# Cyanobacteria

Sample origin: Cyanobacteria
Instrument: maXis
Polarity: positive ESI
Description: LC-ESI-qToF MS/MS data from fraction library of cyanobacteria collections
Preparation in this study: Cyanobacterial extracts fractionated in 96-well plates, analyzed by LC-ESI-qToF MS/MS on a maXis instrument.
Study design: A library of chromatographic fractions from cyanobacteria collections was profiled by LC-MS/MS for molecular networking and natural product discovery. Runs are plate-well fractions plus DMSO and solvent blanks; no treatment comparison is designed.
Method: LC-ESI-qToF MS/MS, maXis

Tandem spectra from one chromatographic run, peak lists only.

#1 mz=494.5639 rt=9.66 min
#mz | Abund
494.563 | 1000
226.951 | 116
492.543 | 92
294.937 | 62
362.924 | 60
441.809 | 58
288.923 | 52
356.904 | 52
448.651 | 39
289.921 | 36
300.912 | 34
219.173 | 33
226.916 | 33
241.909 | 33
359.250 | 33
455.779 | 33
242.274 | 32
357.888 | 31
297.233 | 31
190.170 | 30
270.271 | 29
460.298 | 29
481.224 | 29
264.903 | 28
381.302 | 28
308.717 | 28
223.903 | 27
446.839 | 27
158.963 | 26
426.791 | 26
414.800 | 25
242.251 | 23
430.910 | 21

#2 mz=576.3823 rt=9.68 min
#mz | Abund
576.381 | 1000
573.437 | 131
574.400 | 118
169.105 | 98
296.132 | 80
487.242 | 80
301.908 | 76
418.856 | 76
573.394 | 74
259.200 | 72
465.819 | 69
538.803 | 69
226.949 | 66
510.139 | 66
290.223 | 65
377.208 | 65
158.960 | 61
263.121 | 61
413.270 | 61
565.378 | 61
306.898 | 58
240.914 | 57
569.308 | 57
573.900 | 55

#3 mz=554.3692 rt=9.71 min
#mz | Abund
554.370 | 1000
420.885 | 123
552.391 | 123
543.870 | 108
226.947 | 104
551.625 | 92
362.934 | 89
551.046 | 89
466.860 | 87
518.935 | 87
246.129 | 84
284.904 | 84
315.196 | 83
200.946 | 79
430.908 | 76
552.458 | 74
201.977 | 73
210.116 | 73
551.547 | 73
543.921 | 71
413.804 | 66
552.598 | 66
336.937 | 65
491.725 | 65
233.061 | 63
427.298 | 63
496.974 | 63
349.313 | 61
406.256 | 61
418.856 | 61
334.293 | 60
474.113 | 60
514.221 | 60
187.171 | 58
388.851 | 58
540.500 | 58

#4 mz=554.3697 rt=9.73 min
#mz | Abund
554.370 | 1000
420.888 | 67
551.890 | 66
551.352 | 60
254.136 | 58
226.948 | 57
276.157 | 55
269.954 | 54
177.115 | 51
524.425 | 47
551.302 | 47
166.095 | 45
210.116 | 45
349.171 | 45
298.162 | 44
458.826 | 44
546.638 | 44
342.350 | 43
200.951 | 42
552.633 | 40
216.918 | 39
417.252 | 39
534.560 | 39
135.132 | 39
158.965 | 39
221.130 | 39
543.382 | 39
404.924 | 38
550.620 | 38
551.512 | 38
380.283 | 37
517.493 | 37

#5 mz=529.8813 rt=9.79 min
#mz | Abund
499.818 | 1000
210.114 | 857
158.968 | 786
464.189 | 786
380.257 | 768
288.920 | 679
514.804 | 679
418.861 | 661
284.834 | 625
226.948 | 607

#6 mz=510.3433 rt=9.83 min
#mz | Abund
510.344 | 1000
508.581 | 199
508.546 | 97
471.110 | 70
329.238 | 56
226.956 | 54
449.990 | 52
254.143 | 50
282.277 | 44
494.444 | 44
365.800 | 43
172.116 | 43
374.935 | 43
166.088 | 42
299.175 | 41
372.354 | 41
385.882 | 41
416.246 | 40
263.137 | 38
293.324 | 38
398.253 | 38
461.342 | 38
466.985 | 37
371.836 | 36
373.730 | 36
508.658 | 36
240.902 | 36
306.898 | 36
395.727 | 36
442.870 | 35
314.292 | 34
453.789 | 34
508.308 | 34
141.127 | 33
287.170 | 33
262.860 | 32

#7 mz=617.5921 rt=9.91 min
#mz | Abund
320.292 | 1000
321.291 | 278
321.153 | 89
301.171 | 80
361.313 | 80
206.768 | 77
322.302 | 75
319.219 | 74
158.961 | 72
230.933 | 72
268.853 | 70
582.399 | 69
615.613 | 69
322.202 | 65
550.279 | 65
382.841 | 62
589.201 | 59
522.604 | 52
614.353 | 50

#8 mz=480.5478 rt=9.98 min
#mz | Abund
480.548 | 1000
276.974 | 66
435.474 | 58
460.212 | 58
351.215 | 55
316.263 | 49
278.905 | 48
373.033 | 48
462.966 | 48
347.013 | 46
444.298 | 45
172.128 | 44
257.309 | 44
133.085 | 43
344.922 | 43
280.893 | 42
406.837 | 41
440.136 | 41
158.965 | 40
415.270 | 40
391.209 | 39
477.467 | 39
478.407 | 39
478.442 | 39
164.922 | 38
401.296 | 38
445.810 | 38
278.204 | 37
226.949 | 33
439.116 | 33

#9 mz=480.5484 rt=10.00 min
#mz | Abund
480.548 | 1000
439.127 | 135
158.963 | 93
226.955 | 93
478.538 | 93
411.330 | 75
442.162 | 68
444.302 | 63
343.136 | 58
444.805 | 55
469.888 | 55
343.198 | 53
366.905 | 53
412.138 | 53
445.302 | 53
285.029 | 52
434.906 | 51
174.156 | 50
441.119 | 50
441.297 | 50
362.935 | 48
372.669 | 46
440.795 | 46
461.760 | 46
443.310 | 45
207.178 | 43
477.310 | 42
443.126 | 41

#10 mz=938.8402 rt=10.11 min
#mz | Abund
466.531 | 1000
467.533 | 389
468.535 | 126
226.950 | 109
282.898 | 78
150.055 | 56
348.788 | 56
431.032 | 53
855.671 | 50
870.259 | 49
466.394 | 48
685.391 | 46
249.148 | 43
452.483 | 43
465.363 | 43
809.870 | 43
446.705 | 42
307.909 | 41
393.290 | 41
415.319 | 41
466.231 | 41
891.352 | 41
608.880 | 37
451.154 | 36
467.327 | 36
505.863 | 36
567.864 | 36
243.944 | 35
314.845 | 35
379.918 | 35
480.294 | 35
676.329 | 35
684.298 | 35
865.732 | 35
566.877 | 34
934.490 | 30

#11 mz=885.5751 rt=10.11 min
#mz | Abund
495.297 | 1000
496.297 | 455
413.264 | 383
410.468 | 145
494.552 | 107
414.269 | 96
495.562 | 67
411.277 | 57
497.350 | 56
885.579 | 56
456.850 | 52
592.354 | 52
149.059 | 51
301.145 | 50
473.108 | 48
496.236 | 47
513.304 | 44
814.305 | 44
882.790 | 44
495.084 | 43
411.244 | 42
430.908 | 42
337.835 | 41
414.771 | 41
466.506 | 41
727.732 | 41
397.227 | 40
471.093 | 40
493.827 | 40
536.331 | 40
609.253 | 40
881.474 | 40
226.954 | 39
365.129 | 39
411.482 | 38
578.830 | 38

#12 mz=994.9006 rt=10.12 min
#mz | Abund
522.594 | 1000
523.596 | 454
226.946 | 134
524.603 | 134
994.905 | 112
252.894 | 94
227.960 | 81
806.842 | 81
242.926 | 78
495.299 | 78
244.924 | 77
388.846 | 77
106.073 | 75
181.153 | 75
301.185 | 73
878.793 | 73
158.961 | 70
530.078 | 70
839.545 | 70
912.770 | 70
913.239 | 69
855.834 | 65
726.873 | 64
329.022 | 62
378.906 | 62
519.378 | 62
617.203 | 62
717.620 | 62
855.450 | 62
288.922 | 61
509.851 | 61
887.180 | 61
389.848 | 59
516.755 | 59
657.323 | 59
919.781 | 57

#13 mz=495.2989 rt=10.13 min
#mz | Abund
495.301 | 1000
226.952 | 35
362.924 | 12
492.550 | 10
493.557 | 9
430.909 | 7
493.349 | 5

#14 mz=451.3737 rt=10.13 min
#mz | Abund
451.374 | 1000
414.265 | 92
204.090 | 58
449.276 | 55
196.212 | 49
228.226 | 39
229.245 | 39
369.371 | 37
449.465 | 37
151.933 | 36
264.922 | 36
200.864 | 34
413.264 | 28
303.217 | 27
256.266 | 24

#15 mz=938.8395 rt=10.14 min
#mz | Abund
466.534 | 1000
511.296 | 150
467.533 | 118
451.386 | 111
882.789 | 105
770.841 | 102
635.852 | 94
901.754 | 94
362.924 | 92
872.276 | 90
215.146 | 88
857.304 | 88
411.290 | 86
641.178 | 83
803.157 | 83
706.744 | 81
730.599 | 77
419.488 | 75
469.517 | 75
876.773 | 75
566.884 | 73
803.563 | 73
495.303 | 71
510.868 | 71
634.708 | 71
669.181 | 71
431.922 | 70
740.759 | 70
311.918 | 68
466.795 | 68
911.240 | 68
226.954 | 66
413.262 | 66
560.703 | 66
707.284 | 66
938.850 | 56

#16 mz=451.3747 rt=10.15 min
#mz | Abund
451.376 | 1000
229.236 | 21
321.167 | 17
413.266 | 17
367.000 | 16
158.961 | 13
202.011 | 13
242.935 | 12
331.153 | 12
448.315 | 12
449.284 | 12
266.220 | 11
431.261 | 11
226.946 | 11
267.143 | 11
313.174 | 10
408.735 | 10
449.246 | 10
214.239 | 10
228.234 | 10
256.302 | 10

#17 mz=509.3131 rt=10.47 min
#mz | Abund
509.315 | 1000
226.953 | 40
306.894 | 26
238.914 | 24
507.332 | 24
446.892 | 24
471.801 | 19
242.922 | 17
207.176 | 16
385.386 | 16
318.708 | 15
507.492 | 15
154.989 | 15
371.158 | 15
229.939 | 14
487.388 | 14
439.159 | 14
492.565 | 14
392.810 | 14
466.534 | 14
489.381 | 14
507.571 | 14
258.115 | 13
195.001 | 13
507.797 | 13
235.132 | 12
370.344 | 12
456.834 | 12
477.356 | 12
482.379 | 12
506.770 | 12
467.252 | 12
496.371 | 12
384.995 | 12

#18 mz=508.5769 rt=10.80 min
#mz | Abund
508.576 | 1000
184.896 | 175
441.299 | 173
506.805 | 113
306.889 | 106
506.591 | 102
153.163 | 98
438.791 | 98
506.375 | 98
471.092 | 94
392.064 | 92
252.875 | 90
284.293 | 88
131.086 | 86
414.764 | 83
447.902 | 83
506.523 | 83
263.121 | 81
370.842 | 81
505.345 | 81
105.069 | 79
240.263 | 77
474.312 | 77
488.504 | 77
505.533 | 77
200.954 | 75
492.537 | 75
220.114 | 73
355.267 | 73
226.954 | 71
442.861 | 52

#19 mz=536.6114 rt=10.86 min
#mz | Abund
536.613 | 1000
226.949 | 134
284.326 | 129
533.829 | 123
534.557 | 119
281.292 | 116
441.297 | 94
353.174 | 91
504.323 | 83
230.943 | 81
471.802 | 81
533.324 | 81
336.939 | 80
408.981 | 80
534.818 | 76
469.281 | 73
268.854 | 70
495.296 | 70
533.471 | 68
132.960 | 67
264.926 | 67
400.811 | 67
362.933 | 64
435.974 | 64
471.102 | 64
495.990 | 64
191.103 | 62
478.401 | 62
495.002 | 62
534.597 | 62
284.291 | 61
308.802 | 61
489.817 | 61
261.143 | 59
379.215 | 59
468.993 | 59

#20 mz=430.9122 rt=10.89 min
#mz | Abund
226.952 | 1000
158.964 | 178
320.868 | 139
227.950 | 128
362.926 | 128
429.214 | 85
149.094 | 79
428.724 | 73
208.203 | 70
156.997 | 66
172.113 | 66
391.967 | 66
429.255 | 66
302.860 | 64
198.124 | 62
228.955 | 59
294.936 | 59
217.905 | 58
270.279 | 55
428.386 | 55
252.876 | 53
375.302 | 53
428.300 | 52
390.373 | 43

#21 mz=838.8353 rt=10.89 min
#mz | Abund
226.952 | 1000
702.862 | 446
430.909 | 425
704.616 | 352
566.885 | 291
158.960 | 276
294.937 | 119
498.908 | 119
705.631 | 119
703.867 | 104
703.627 | 102
267.176 | 91
283.305 | 91
583.258 | 89
730.536 | 87
228.951 | 85
243.101 | 85
667.752 | 85
767.332 | 85
825.571 | 85
434.898 | 83
167.116 | 78
288.988 | 78
312.967 | 78
142.186 | 76
292.201 | 76
404.297 | 76
568.892 | 76
594.476 | 76
728.907 | 76
704.731 | 74
353.253 | 72
570.854 | 72
539.341 | 70
566.331 | 70
705.590 | 70

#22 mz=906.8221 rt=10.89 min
#mz | Abund
226.951 | 1000
634.875 | 400
904.590 | 242
430.919 | 235
770.849 | 233
362.924 | 219
702.862 | 181
498.901 | 143
235.142 | 132
434.894 | 132
494.560 | 132
815.053 | 125
158.962 | 119
772.264 | 114
840.490 | 114
566.313 | 105
566.878 | 101
626.291 | 101
362.883 | 98
557.260 | 98
560.893 | 98
615.230 | 98
96.093 | 96
167.105 | 96
632.255 | 94
303.235 | 92
288.920 | 89
569.376 | 89
609.271 | 89
685.431 | 89
360.948 | 87
441.327 | 87
578.287 | 87
867.330 | 85
289.926 | 83
568.892 | 83

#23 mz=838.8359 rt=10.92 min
#mz | Abund
226.952 | 1000
566.890 | 428
158.963 | 381
634.879 | 375
702.859 | 310
704.611 | 293
227.956 | 188
430.913 | 168
362.924 | 160
583.250 | 155
498.903 | 151
702.906 | 151
441.296 | 137
705.624 | 131
270.981 | 122
770.856 | 120
584.270 | 104
531.377 | 100
834.704 | 98
624.251 | 95
244.913 | 93
623.178 | 93
666.840 | 93
296.894 | 91
301.181 | 91
388.851 | 91
522.182 | 91
431.922 | 89
336.257 | 86
617.497 | 86
172.121 | 82
393.315 | 82
564.967 | 82
636.414 | 82
420.368 | 78
444.291 | 78

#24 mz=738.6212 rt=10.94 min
#mz | Abund
738.623 | 1000
226.951 | 491
158.965 | 330
362.925 | 228
500.396 | 207
735.478 | 167
432.919 | 163
430.912 | 159
431.919 | 129
664.451 | 123
566.880 | 121
498.895 | 111
527.438 | 109
702.861 | 109
726.793 | 104
317.110 | 102
360.255 | 98
482.375 | 96
204.138 | 94
412.380 | 92
479.292 | 92
601.326 | 92
372.852 | 88
459.287 | 88
522.644 | 88
533.875 | 88
144.086 | 86
197.079 | 86
363.929 | 86
315.181 | 84
325.268 | 84
474.382 | 84
647.489 | 84
469.917 | 83
500.912 | 81
228.954 | 79

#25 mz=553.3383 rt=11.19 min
#mz | Abund
497.279 | 1000
498.285 | 480
441.216 | 124
550.628 | 95
499.283 | 95
442.216 | 56
385.149 | 55
551.641 | 40
252.882 | 34
288.284 | 33
492.524 | 33
351.149 | 32
508.566 | 32
488.944 | 32
138.112 | 31
158.966 | 30
270.321 | 30
353.084 | 30
438.850 | 30
551.256 | 30
278.281 | 29
270.275 | 28
478.508 | 28
379.241 | 28
551.443 | 28
309.274 | 27
483.292 | 27
224.062 | 26
441.305 | 26
465.536 | 26
525.867 | 26
255.283 | 25
550.499 | 25
422.081 | 24
271.317 | 24
506.317 | 24

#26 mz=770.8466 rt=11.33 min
#mz | Abund
226.951 | 1000
498.902 | 517
634.872 | 324
430.912 | 260
158.962 | 257
566.890 | 241
362.926 | 191
702.864 | 155
567.898 | 141
364.926 | 79
227.953 | 73
768.586 | 68
767.484 | 66
499.903 | 65
195.008 | 63
228.967 | 62
701.939 | 60
705.524 | 56
305.182 | 55
753.278 | 53
324.229 | 52
704.619 | 52
306.878 | 50
407.896 | 50
430.704 | 50
626.493 | 50
768.649 | 50
207.119 | 49
503.416 | 49
363.927 | 47
636.878 | 47
611.918 | 46
640.490 | 46
469.928 | 44
557.312 | 44
289.902 | 42

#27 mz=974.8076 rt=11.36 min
#mz | Abund
226.950 | 1000
838.838 | 461
158.964 | 346
430.914 | 308
362.926 | 306
770.855 | 304
702.858 | 302
498.904 | 208
634.882 | 198
906.842 | 193
438.508 | 166
703.873 | 163
441.297 | 155
971.721 | 140
771.836 | 138
804.856 | 123
862.686 | 117
409.045 | 115
583.251 | 110
667.812 | 110
726.355 | 110
886.738 | 108
379.931 | 106
566.890 | 102
916.806 | 102
294.938 | 100
391.194 | 100
317.221 | 98
446.374 | 98
840.493 | 98
399.863 | 96
411.246 | 96
609.840 | 96
750.220 | 96
974.794 | 96
301.174 | 93

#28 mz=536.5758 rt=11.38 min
#mz | Abund
536.577 | 1000
520.585 | 133
534.331 | 111
254.291 | 104
338.909 | 92
533.329 | 87
197.972 | 77
242.244 | 77
162.993 | 76
284.285 | 76
507.244 | 76
533.172 | 76
217.194 | 74
266.935 | 74
285.113 | 74
482.529 | 74
226.950 | 72
270.321 | 70
495.299 | 70
531.097 | 70
327.912 | 69
336.801 | 69
300.126 | 67
447.472 | 67
534.370 | 65
189.172 | 64
315.281 | 64
533.287 | 64
318.800 | 60
441.288 | 60
453.776 | 60
490.455 | 60
200.856 | 59
285.302 | 55
534.563 | 55
471.803 | 47

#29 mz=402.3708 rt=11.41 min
#mz | Abund
402.371 | 1000
150.092 | 455
151.095 | 133
132.082 | 115
198.999 | 74
200.947 | 64
400.349 | 64
312.330 | 60
283.265 | 59
360.064 | 54

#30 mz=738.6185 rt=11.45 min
#mz | Abund
226.950 | 1000
738.622 | 817
430.909 | 264
722.570 | 254
474.374 | 233
735.478 | 210
500.398 | 206
236.148 | 166
158.963 | 154
498.899 | 154
501.405 | 141
456.850 | 129
232.967 | 127
142.124 | 123
702.862 | 123
136.036 | 119
398.724 | 119
475.373 | 116
498.784 | 116
734.586 | 116
503.417 | 110
634.875 | 106
235.132 | 104
431.914 | 102
736.489 | 102
724.560 | 100
214.131 | 98
236.176 | 98
573.165 | 98
601.199 | 98
605.261 | 98
227.953 | 96
502.410 | 96
582.783 | 96
268.954 | 94
537.920 | 94
